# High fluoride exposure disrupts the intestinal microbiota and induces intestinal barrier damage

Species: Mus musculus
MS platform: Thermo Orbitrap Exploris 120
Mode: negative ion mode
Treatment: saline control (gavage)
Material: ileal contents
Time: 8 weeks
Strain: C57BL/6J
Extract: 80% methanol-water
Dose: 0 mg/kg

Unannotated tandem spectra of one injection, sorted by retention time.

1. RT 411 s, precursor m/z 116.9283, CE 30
99.9257 / 1
116.9283 / 100

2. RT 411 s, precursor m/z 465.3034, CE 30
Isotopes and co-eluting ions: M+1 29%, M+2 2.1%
96.9599 / 7
465.3027 / 100

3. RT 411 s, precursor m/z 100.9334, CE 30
99.9256 / 1
100.9333 / 100

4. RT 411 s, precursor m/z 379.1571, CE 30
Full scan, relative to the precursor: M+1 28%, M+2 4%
99.9255 / 45
100.9258 / 40
101.9241 / 47
114.9338 / 90
116.9283 / 95
117.9284 / 96
118.9256 / 100
319.1574 / 48
337.1631 / 60
363.1466 / 62

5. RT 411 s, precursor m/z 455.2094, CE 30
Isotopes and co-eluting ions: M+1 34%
71.0139 / 9
100.9334 / 100
110.9542 / 4
116.9284 / 65
154.9439 / 69
172.9545 / 87
227.2003 / 8
281.2476 / 5
365.1764 / 5
381.1708 / 4

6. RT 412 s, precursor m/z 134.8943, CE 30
117.9179 / 1
134.8943 / 100

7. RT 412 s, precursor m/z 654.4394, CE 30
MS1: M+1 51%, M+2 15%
100.9334 / 2
116.9283 / 100
267.2322 / 3
283.2434 / 2
352.2623 / 2
354.3379 / 2
355.3205 / 9
398.3629 / 7
410.3629 / 6
618.2053 / 4

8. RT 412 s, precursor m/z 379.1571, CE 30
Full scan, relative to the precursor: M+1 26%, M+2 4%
99.9257 / 34
100.9253 / 30
101.9235 / 37
114.9338 / 100
116.9284 / 78
117.9284 / 70
118.9256 / 70
319.1557 / 34
337.1617 / 42
363.1451 / 49

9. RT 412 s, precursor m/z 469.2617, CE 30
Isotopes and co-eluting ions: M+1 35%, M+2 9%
100.9334 / 100
101.9335 / 34
157.9674 / 3
185.9621 / 2
242.2191 / 3

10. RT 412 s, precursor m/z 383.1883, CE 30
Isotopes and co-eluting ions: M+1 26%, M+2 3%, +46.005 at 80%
85.9386 / 19
86.9370 / 21
100.9333 / 69
101.9333 / 21
102.9315 / 23
116.9282 / 82
117.9283 / 73
118.9256 / 85
323.1902 / 23
341.2007 / 100

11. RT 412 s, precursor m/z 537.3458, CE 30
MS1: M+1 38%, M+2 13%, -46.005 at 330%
237.2219 / 21
254.2483 / 8
263.2379 / 7
280.2639 / 34
281.2682 / 9
296.2579 / 6
433.2620 / 100
434.2643 / 5
506.4921 / 6
507.4977 / 6

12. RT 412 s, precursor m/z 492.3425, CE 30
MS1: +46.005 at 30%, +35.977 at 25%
434.2642 / 18
435.2614 / 100
436.2622 / 4

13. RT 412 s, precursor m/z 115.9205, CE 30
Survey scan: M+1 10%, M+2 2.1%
99.9257 / 4
115.9205 / 100

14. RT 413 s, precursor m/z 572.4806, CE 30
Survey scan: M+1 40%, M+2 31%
80.9654 / 52
100.9335 / 29
116.9284 / 58
223.1333 / 42
224.0695 / 29
279.2313 / 64
293.2107 / 31
297.2796 / 64
522.3486 / 32
555.4373 / 100

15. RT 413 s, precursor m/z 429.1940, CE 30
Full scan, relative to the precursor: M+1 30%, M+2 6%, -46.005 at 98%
100.9334 / 100
101.9335 / 72
102.9314 / 66
116.9286 / 4
135.0444 / 4
172.9546 / 5
173.9556 / 6
174.9538 / 5
343.2998 / 5
383.1765 / 3

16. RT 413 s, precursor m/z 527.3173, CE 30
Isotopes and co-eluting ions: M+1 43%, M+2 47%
100.9335 / 14
198.8641 / 35
199.8637 / 2
433.2621 / 100
434.2624 / 4
527.3202 / 5

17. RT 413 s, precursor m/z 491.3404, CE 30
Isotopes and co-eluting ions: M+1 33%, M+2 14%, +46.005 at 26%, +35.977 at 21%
434.2642 / 19
435.2614 / 100
436.2626 / 4

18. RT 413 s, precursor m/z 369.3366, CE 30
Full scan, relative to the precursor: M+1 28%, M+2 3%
323.3311 / 12
369.3359 / 100

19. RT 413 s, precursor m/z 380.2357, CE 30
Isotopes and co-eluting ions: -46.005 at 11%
99.9256 / 16
100.9338 / 11
116.9283 / 38
117.9285 / 21
276.1512 / 9
318.1594 / 9
333.2280 / 11
334.2301 / 100
336.1703 / 13
362.1487 / 12

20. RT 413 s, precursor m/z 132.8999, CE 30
100.9334 / 23
115.9205 / 100
116.9205 / 3
132.9000 / 51

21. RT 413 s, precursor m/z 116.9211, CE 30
99.9256 / 100

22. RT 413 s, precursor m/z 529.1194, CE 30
80.9650 / 3
116.9289 / 3
184.8637 / 2
200.8585 / 100
201.8593 / 4
433.2621 / 19
434.2644 / 14
435.2626 / 9

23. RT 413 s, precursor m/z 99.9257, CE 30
83.9309 / 4
99.9256 / 100

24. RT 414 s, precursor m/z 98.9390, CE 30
97.9312 / 1
98.9389 / 100

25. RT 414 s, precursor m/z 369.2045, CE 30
323.3312 / 100

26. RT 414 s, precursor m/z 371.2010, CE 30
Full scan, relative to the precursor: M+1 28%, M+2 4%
100.9334 / 27
323.3314 / 8
324.2850 / 4
324.3347 / 100
325.3369 / 21
352.3278 / 4

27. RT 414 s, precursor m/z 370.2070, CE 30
323.3310 / 100
324.3345 / 34
370.2116 / 4

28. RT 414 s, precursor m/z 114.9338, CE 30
97.9312 / 1
99.9257 / 6
114.9338 / 100

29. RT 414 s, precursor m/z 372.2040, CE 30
77.0375 / 68
325.3331 / 100

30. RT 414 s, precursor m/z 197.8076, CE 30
160.8417 / 25
162.8388 / 69
197.8076 / 100

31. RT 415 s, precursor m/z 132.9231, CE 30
100.9334 / 24
115.9205 / 100
116.9204 / 3
132.9230 / 40

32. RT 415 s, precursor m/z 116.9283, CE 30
99.9257 / 1
116.9284 / 100

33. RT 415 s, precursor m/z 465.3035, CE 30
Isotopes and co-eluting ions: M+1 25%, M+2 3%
96.9599 / 8
465.3028 / 100

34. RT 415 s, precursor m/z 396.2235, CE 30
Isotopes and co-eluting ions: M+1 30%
61.9882 / 100
138.8706 / 5

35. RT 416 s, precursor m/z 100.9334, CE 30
99.9258 / 1
100.9334 / 100
100.9574 / 1

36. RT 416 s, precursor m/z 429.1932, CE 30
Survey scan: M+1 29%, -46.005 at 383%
99.9256 / 8
100.9334 / 100
116.9284 / 9
154.9432 / 3
172.9546 / 10

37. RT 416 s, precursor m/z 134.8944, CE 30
134.8675 / 3
134.8943 / 100
134.9216 / 1

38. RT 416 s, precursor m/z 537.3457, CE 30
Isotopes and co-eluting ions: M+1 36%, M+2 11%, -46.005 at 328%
80.9653 / 13
129.1282 / 9
213.0952 / 9
217.0905 / 9
255.2320 / 9
281.0526 / 14
351.2527 / 11
433.2598 / 6
434.2657 / 20
435.2622 / 100

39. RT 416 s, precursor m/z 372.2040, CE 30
58.9635 / 86
232.9876 / 95
319.8484 / 100

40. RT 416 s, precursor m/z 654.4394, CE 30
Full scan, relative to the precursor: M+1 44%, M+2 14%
116.9283 / 100
267.2323 / 2
283.2425 / 2
352.2629 / 2
355.3206 / 7
398.3625 / 5
410.3627 / 3
618.2043 / 3

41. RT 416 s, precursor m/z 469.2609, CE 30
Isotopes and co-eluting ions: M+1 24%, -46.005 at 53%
100.9334 / 100
101.9335 / 2
241.2168 / 17
424.1287 / 2

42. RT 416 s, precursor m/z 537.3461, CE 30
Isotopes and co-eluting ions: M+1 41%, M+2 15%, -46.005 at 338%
80.9650 / 13
213.0951 / 15
217.0896 / 9
255.2323 / 7
281.0517 / 17
351.2531 / 15
415.1974 / 5
433.2600 / 5
434.2640 / 23
435.2620 / 100

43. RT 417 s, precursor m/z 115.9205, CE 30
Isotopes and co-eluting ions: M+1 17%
99.9257 / 3
115.9204 / 100

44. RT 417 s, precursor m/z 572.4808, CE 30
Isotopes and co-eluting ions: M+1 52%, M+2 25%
119.0421 / 18
125.8714 / 20
135.9669 / 21
223.1344 / 57
279.2313 / 57
297.2805 / 65
302.8713 / 19
461.3595 / 29
522.3502 / 37
555.4368 / 100

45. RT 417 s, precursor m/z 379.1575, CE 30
275.1502 / 9
333.2280 / 100

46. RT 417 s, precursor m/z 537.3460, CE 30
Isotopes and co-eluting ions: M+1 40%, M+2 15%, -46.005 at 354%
80.9652 / 9
129.1281 / 8
213.0966 / 13
217.0900 / 10
255.2315 / 6
281.0518 / 14
351.2534 / 17
434.2642 / 18
435.2620 / 100
436.2619 / 6

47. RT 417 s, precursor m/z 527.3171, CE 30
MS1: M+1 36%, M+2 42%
100.9337 / 4
433.2620 / 100
434.2640 / 4

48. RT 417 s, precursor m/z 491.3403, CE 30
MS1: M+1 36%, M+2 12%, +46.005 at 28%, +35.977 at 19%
125.8730 / 2
297.2787 / 3
434.2639 / 3
435.2619 / 38
436.2626 / 100
437.2600 / 3

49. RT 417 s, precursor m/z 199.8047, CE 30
79.9570 / 2
81.0140 / 2
88.9508 / 2
99.9257 / 18
160.0179 / 3
162.8387 / 43
164.8357 / 44
199.8047 / 100

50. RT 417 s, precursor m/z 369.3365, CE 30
323.3313 / 11
369.3364 / 100

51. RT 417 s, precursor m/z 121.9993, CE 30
41.9985 / 100
121.9995 / 58

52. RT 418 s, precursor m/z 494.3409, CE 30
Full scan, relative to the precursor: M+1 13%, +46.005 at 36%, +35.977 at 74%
297.2792 / 3
434.2642 / 3
435.2619 / 41
436.2620 / 100
437.2616 / 3
494.3354 / 4

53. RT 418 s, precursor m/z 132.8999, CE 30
100.9335 / 24
115.9205 / 100
116.9205 / 4
132.9001 / 67

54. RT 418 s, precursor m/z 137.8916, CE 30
94.9020 / 1
104.0647 / 1
137.8915 / 100

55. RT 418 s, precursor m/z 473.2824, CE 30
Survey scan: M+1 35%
55.9953 / 1
108.0676 / 1
239.9298 / 1
311.2014 / 1
323.2002 / 1
473.2847 / 100

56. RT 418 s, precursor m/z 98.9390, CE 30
97.9314 / 1
98.9390 / 100

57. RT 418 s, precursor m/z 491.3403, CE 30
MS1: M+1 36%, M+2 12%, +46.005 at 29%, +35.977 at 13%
434.2643 / 20
435.2610 / 100
436.2622 / 3

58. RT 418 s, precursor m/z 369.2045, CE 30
323.3313 / 100

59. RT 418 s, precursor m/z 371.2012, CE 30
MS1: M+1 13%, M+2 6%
100.9333 / 12
110.9325 / 8
324.3347 / 100
325.3376 / 16

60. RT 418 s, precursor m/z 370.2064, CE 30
323.3311 / 100
324.3344 / 37

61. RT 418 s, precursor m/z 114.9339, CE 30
41.9983 / 1
71.0139 / 1
97.9314 / 1
99.9257 / 6
114.9338 / 100

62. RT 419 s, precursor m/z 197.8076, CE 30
160.8422 / 21
162.8388 / 68
197.8077 / 100

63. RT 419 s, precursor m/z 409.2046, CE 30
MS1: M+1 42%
84.9385 / 8
99.9256 / 5
100.9334 / 9
116.9283 / 42
152.9956 / 10
347.2049 / 5
351.1677 / 9
365.2143 / 12
391.1983 / 6
409.2043 / 100

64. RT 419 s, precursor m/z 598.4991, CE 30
152.9956 / 16
255.2309 / 11
267.2322 / 10
297.2643 / 10
298.2760 / 17
310.2737 / 15
552.5039 / 11
553.5019 / 100
554.5150 / 45
563.1925 / 12

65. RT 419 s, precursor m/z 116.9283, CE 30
99.9256 / 2
116.9284 / 100

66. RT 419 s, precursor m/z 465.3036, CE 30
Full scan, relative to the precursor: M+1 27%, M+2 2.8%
96.9599 / 8
465.3027 / 100

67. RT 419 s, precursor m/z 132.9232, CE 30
100.9334 / 24
115.9205 / 100
116.9203 / 3
132.9230 / 39

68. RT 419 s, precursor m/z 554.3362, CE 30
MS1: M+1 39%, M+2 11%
61.9883 / 100
152.9957 / 16
200.8593 / 5
227.0328 / 7
255.2330 / 5
283.2430 / 28
298.2755 / 6
310.2755 / 6
327.2321 / 48
494.3609 / 19

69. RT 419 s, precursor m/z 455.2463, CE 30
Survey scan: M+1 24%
99.9255 / 6
100.9334 / 100
101.9340 / 3
116.9282 / 4

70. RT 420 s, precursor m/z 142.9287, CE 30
98.9390 / 100

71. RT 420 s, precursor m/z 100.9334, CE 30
99.9256 / 1
100.9334 / 100

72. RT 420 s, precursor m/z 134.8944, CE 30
134.8677 / 2
134.8944 / 100
134.9214 / 1

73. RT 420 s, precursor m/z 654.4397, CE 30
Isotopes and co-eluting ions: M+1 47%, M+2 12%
116.9283 / 100
355.3207 / 4
398.3634 / 4
410.3628 / 3
618.2031 / 4

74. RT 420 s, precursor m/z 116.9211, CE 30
99.9256 / 100

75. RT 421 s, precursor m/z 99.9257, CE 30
83.9310 / 3
99.9257 / 100

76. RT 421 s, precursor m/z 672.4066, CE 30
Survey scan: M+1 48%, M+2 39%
78.9205 / 4
99.9261 / 6
116.9283 / 100
117.9286 / 5
134.8943 / 33
255.2328 / 5
584.2693 / 5
626.5698 / 16
665.0247 / 4
672.4098 / 7

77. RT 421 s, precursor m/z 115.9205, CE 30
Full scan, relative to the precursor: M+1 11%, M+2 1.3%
99.9256 / 3
115.9204 / 100

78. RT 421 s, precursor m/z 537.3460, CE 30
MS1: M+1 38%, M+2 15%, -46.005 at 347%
100.9338 / 5
237.2219 / 17
254.2483 / 7
263.2378 / 7
280.2639 / 31
281.2675 / 9
296.2584 / 5
433.2622 / 100
434.2650 / 6
506.4924 / 4

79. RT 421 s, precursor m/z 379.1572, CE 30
84.9385 / 8
99.9256 / 19
100.9334 / 15
116.9283 / 38
275.1499 / 12
317.1568 / 8
333.2280 / 100
335.1674 / 9
361.1468 / 9
379.1573 / 65

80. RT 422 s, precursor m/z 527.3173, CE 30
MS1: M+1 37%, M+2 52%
100.9334 / 6
433.2621 / 100
434.2648 / 4
527.3201 / 4

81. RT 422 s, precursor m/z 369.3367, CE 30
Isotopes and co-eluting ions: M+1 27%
323.3312 / 12
369.3363 / 100

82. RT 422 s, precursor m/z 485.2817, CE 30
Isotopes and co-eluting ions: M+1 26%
53.9212 / 4
100.9340 / 1
286.9119 / 1
325.3651 / 1
443.7910 / 1
485.2818 / 100

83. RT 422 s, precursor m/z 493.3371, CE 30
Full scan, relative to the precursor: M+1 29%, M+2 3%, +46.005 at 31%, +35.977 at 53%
434.2641 / 21
435.2608 / 100
436.2625 / 3
493.3335 / 4

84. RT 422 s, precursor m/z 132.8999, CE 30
100.9334 / 23
115.9205 / 100
116.9204 / 3
132.9000 / 72

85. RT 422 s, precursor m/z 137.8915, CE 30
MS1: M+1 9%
90.9231 / 1
137.8915 / 100

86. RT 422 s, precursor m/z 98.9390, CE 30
97.9309 / 1
98.9389 / 100

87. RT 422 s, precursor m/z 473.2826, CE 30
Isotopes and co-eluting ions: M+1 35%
52.5878 / 4
162.8389 / 1
164.8347 / 1
473.2822 / 100

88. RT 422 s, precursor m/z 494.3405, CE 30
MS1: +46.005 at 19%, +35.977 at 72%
297.2792 / 3
434.2641 / 3
435.2619 / 40
436.2620 / 100
437.2612 / 3
494.3346 / 5

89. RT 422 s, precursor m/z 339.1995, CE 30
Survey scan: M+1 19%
82.0477 / 1
113.0532 / 1
185.0239 / 1
274.9589 / 1
310.6944 / 1
339.1983 / 100

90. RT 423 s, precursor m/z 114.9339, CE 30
71.0135 / 1
97.9314 / 2
99.9256 / 6
114.9339 / 100

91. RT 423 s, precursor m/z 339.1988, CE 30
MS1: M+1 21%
163.1130 / 2
251.8904 / 1
301.7026 / 1
339.1985 / 100

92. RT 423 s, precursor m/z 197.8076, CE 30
160.8419 / 29
162.8389 / 70
197.8076 / 100

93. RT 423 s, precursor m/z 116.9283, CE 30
99.9256 / 2
116.9284 / 100

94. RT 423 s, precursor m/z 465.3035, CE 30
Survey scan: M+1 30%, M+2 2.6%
96.9600 / 8
465.3029 / 100

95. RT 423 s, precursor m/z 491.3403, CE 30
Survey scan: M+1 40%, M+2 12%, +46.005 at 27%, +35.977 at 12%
434.2641 / 20
435.2614 / 100
436.2627 / 3

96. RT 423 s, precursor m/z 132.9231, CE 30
100.9334 / 24
115.9204 / 100
116.9206 / 3
132.9229 / 38

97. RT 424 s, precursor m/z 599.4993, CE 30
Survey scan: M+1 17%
162.0823 / 7
328.2885 / 7
552.4976 / 13
553.5020 / 100
554.5128 / 19

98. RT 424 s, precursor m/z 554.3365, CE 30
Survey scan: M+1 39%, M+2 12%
61.9883 / 100
152.9954 / 30
227.0321 / 11
229.1965 / 9
283.2428 / 45
298.2745 / 6
310.2367 / 5
311.2399 / 6
327.2323 / 75
494.3588 / 23

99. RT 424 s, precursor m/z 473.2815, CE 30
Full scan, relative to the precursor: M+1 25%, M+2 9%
52.5878 / 4
163.0424 / 1
473.2821 / 100

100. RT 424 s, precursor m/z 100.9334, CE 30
99.9254 / 1
100.9334 / 100
100.9612 / 1

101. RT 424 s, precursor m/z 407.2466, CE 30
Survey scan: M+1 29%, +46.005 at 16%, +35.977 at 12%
349.1682 / 100
350.1675 / 3
391.2151 / 21

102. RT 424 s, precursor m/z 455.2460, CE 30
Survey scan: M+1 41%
100.9334 / 100

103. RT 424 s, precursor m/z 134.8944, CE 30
134.8676 / 3
134.8944 / 100
134.9219 / 1

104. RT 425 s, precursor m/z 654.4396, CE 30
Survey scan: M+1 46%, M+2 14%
116.9283 / 100
355.3206 / 5
398.3625 / 4
410.3635 / 3

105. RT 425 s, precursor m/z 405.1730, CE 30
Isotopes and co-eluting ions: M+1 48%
84.9389 / 13
99.9259 / 61
100.9336 / 49
116.9283 / 86
253.0535 / 10
343.1711 / 9
369.1493 / 22
369.3354 / 15
387.1626 / 22
405.1736 / 100

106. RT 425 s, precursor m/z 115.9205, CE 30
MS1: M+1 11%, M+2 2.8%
99.9256 / 3
115.9204 / 100

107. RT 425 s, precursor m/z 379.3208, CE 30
84.9385 / 5
99.9256 / 10
100.9335 / 7
116.9282 / 19
275.1499 / 10
333.2281 / 98
333.3062 / 12
334.2312 / 6
335.1681 / 4
379.3205 / 100

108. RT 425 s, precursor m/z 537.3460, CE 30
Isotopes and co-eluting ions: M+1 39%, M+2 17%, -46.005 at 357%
100.9336 / 3
237.2217 / 12
254.2484 / 4
263.2381 / 4
280.2642 / 18
281.2666 / 5
296.2587 / 3
433.2620 / 100
434.2645 / 7
506.4965 / 3

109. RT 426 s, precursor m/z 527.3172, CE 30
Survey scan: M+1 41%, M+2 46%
100.9334 / 8
134.8946 / 2
433.2620 / 100
434.2661 / 5
437.6535 / 3
527.3224 / 7

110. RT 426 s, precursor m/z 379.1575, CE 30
84.9385 / 5
99.9253 / 8
100.9334 / 6
116.9283 / 17
275.1496 / 11
333.2282 / 100
333.3082 / 15
335.1659 / 4
361.1469 / 4
379.1576 / 28

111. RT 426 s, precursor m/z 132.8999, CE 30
100.9334 / 22
115.9205 / 100
116.9204 / 3
132.9000 / 83

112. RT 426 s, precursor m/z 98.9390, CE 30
97.9313 / 1
98.9389 / 100

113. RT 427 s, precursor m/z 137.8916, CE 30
136.8914 / 5
137.0242 / 1
137.8913 / 100
137.9191 / 1
138.0191 / 2

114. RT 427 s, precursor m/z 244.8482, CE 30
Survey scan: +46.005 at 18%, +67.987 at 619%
89.9060 / 4
99.9257 / 74
160.8657 / 5
180.9892 / 14
200.8583 / 100

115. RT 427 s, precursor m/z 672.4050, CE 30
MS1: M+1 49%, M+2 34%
99.9261 / 6
113.9566 / 6
116.9283 / 100
117.9285 / 8
134.8948 / 48
255.2300 / 7
377.3153 / 6
398.1844 / 7
626.4314 / 8
626.5682 / 15

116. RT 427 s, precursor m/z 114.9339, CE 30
41.9985 / 1
97.9312 / 1
99.0053 / 1
99.9257 / 5
114.9339 / 100

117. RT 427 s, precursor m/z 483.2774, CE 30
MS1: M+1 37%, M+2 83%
100.9334 / 100
101.9336 / 4
102.9318 / 2
255.2325 / 14
483.2762 / 9

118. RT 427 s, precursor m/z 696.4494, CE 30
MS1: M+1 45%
116.9283 / 100
117.9286 / 2
279.2315 / 3
